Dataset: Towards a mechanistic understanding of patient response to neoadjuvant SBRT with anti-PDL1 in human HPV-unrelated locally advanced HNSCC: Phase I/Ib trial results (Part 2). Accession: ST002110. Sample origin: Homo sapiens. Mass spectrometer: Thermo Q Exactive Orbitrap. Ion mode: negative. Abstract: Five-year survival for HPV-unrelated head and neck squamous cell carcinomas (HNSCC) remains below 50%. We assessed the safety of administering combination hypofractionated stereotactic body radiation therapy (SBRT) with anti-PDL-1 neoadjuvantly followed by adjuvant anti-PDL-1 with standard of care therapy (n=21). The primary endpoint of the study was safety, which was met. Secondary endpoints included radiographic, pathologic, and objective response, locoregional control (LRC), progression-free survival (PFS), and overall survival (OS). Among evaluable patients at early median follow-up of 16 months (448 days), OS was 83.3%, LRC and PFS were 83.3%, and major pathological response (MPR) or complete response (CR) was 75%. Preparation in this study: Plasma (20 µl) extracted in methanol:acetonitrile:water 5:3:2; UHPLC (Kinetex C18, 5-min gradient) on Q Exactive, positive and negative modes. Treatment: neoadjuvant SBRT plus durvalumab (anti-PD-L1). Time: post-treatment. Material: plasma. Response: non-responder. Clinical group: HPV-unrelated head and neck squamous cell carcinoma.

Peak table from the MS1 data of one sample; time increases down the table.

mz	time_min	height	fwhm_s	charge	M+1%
273.064	3.44	3.6e4	4	-	-
172.070	3.44	3.5e4	5	-	-
179.020	3.44	2.5e4	2	-	-
94.028	3.44	2.3e4	2	-	-
223.049	3.44	2.2e4	3	-	-
256.059	3.44	2.2e4	3	-	-
100.003	3.45	2.3e4	2	-	-
209.021	3.47	5.5e4	27	-	-
145.022	3.47	3.4e4	21	-	-
209.046	3.47	2.9e4	22	-	-
237.064	3.47	2.2e4	3	-	-
146.022	3.48	1.5e5	48	-	-
91.005	3.48	2.5e4	6	-	-
120.032	3.48	2.3e4	5	-	-
94.040	3.49	7.9e4	43	-	-
174.049	3.49	3.7e4	15	-	-
174.017	3.49	3.4e4	42	-	-
122.054	3.49	2.1e4	3	-	-
114.008	3.49	1.3e5	8	-	-
197.070	3.49	2.0e4	4	-	-
249.089	3.50	3.8e4	41	-	-
143.048	3.50	3.4e4	40	-	-
279.111	3.50	3.4e4	29	-	-
147.006	3.50	3.2e4	28	-	-
127.016	3.50	3.0e4	4	-	-
166.040	3.50	2.6e4	7	-	-
158.911	3.50	2.5e4	11	-	-
533.406	3.50	1.0e5	18	-	-
583.256	3.50	6.4e4	2	-	-
240.064	3.50	6.2e4	42	-	-
509.361	3.50	4.9e4	10	-	-
226.036	3.50	4.2e4	14	-	-
278.079	3.50	3.9e4	3	-	-
236.057	3.50	3.4e4	11	-	-
217.047	3.50	3.3e4	30	-	-
235.061	3.50	2.7e4	3	-	-
251.080	3.50	2.6e4	3	-	-
168.056	3.50	2.2e4	4	-	-
121.028	3.51	4.4e4	3	-	-
134.893	3.53	1.1e5	3	-	-
162.077	3.53	5.3e4	11	-	-
266.116	3.53	4.7e4	22	-	-
136.890	3.53	4.2e4	4	-	-
243.100	3.53	2.5e4	5	-	-
252.100	3.54	1.1e5	17	-	-
534.409	3.54	3.7e4	17	-	-
325.184	3.54	3.4e4	3	-	-
367.261	3.54	3.2e4	9	-	-
792.531	3.54	3.0e4	5	-	-
276.100	3.54	2.9e4	10	-	-
819.593	3.54	2.6e4	3	-	-
215.104	3.54	2.6e4	2	-	-
191.093	3.54	2.4e4	6	-	-
82.028	3.55	1.5e5	53	-	-
255.063	3.55	3.1e4	14	-	-
225.089	3.55	1.6e5	44	-	-
114.008	3.55	1.2e5	4	-	-
138.066	3.55	8.7e4	44	-	-
108.055	3.55	8.2e4	44	-	-
84.027	3.55	8.1e4	43	-	-
115.014	3.55	7.4e4	4	-	-
205.072	3.55	6.5e4	28	-	-
84.008	3.55	6.5e4	42	-	-
125.034	3.55	6.2e4	42	-	-
172.051	3.55	6.1e4	39	-	-
239.105	3.55	6.1e4	23	-	-
133.059	3.55	5.8e4	41	-	-
288.778	3.55	5.6e4	11	-	-
134.054	3.55	5.2e4	43	-	-
103.013	3.55	4.7e4	9	-	-
167.020	3.55	4.5e4	18	-	-
224.094	3.55	4.5e4	23	-	-
263.080	3.55	4.5e4	40	-	-
119.060	3.55	4.4e4	44	-	-
117.008	3.55	4.4e4	41	-	-
117.044	3.55	4.2e4	41	-	-
844.606	3.55	4.1e4	9	-	-
240.100	3.55	4.0e4	40	-	-
165.077	3.55	3.9e4	44	-	-
135.055	3.55	3.8e4	43	-	-
187.081	3.55	3.0e4	28	-	-
148.070	3.55	2.9e4	29	-	-
125.054	3.55	2.5e4	7	-	-
842.591	3.55	2.3e4	5	-	-
149.022	3.56	4.0e4	42	-	-
186.030	3.56	2.5e4	3	-	-
164.057	3.56	2.3e4	6	-	-
175.049	3.56	2.0e4	2	-	-
127.016	3.57	2.9e4	2	-	-
134.011	3.57	2.2e4	2	-	-
197.070	3.57	2.1e4	2	-	-
250.048	3.59	5.0e4	42	-	-
184.038	3.59	3.8e4	44	-	-
126.008	3.59	3.4e4	10	-	-
127.016	3.59	3.0e4	1	-	-
237.064	3.59	2.7e4	3	-	-
88.005	3.59	2.6e4	9	-	-
178.036	3.59	2.4e4	2	-	-
67.029	3.60	9.5e4	18	-	-
180.040	3.60	5.9e4	38	-	-
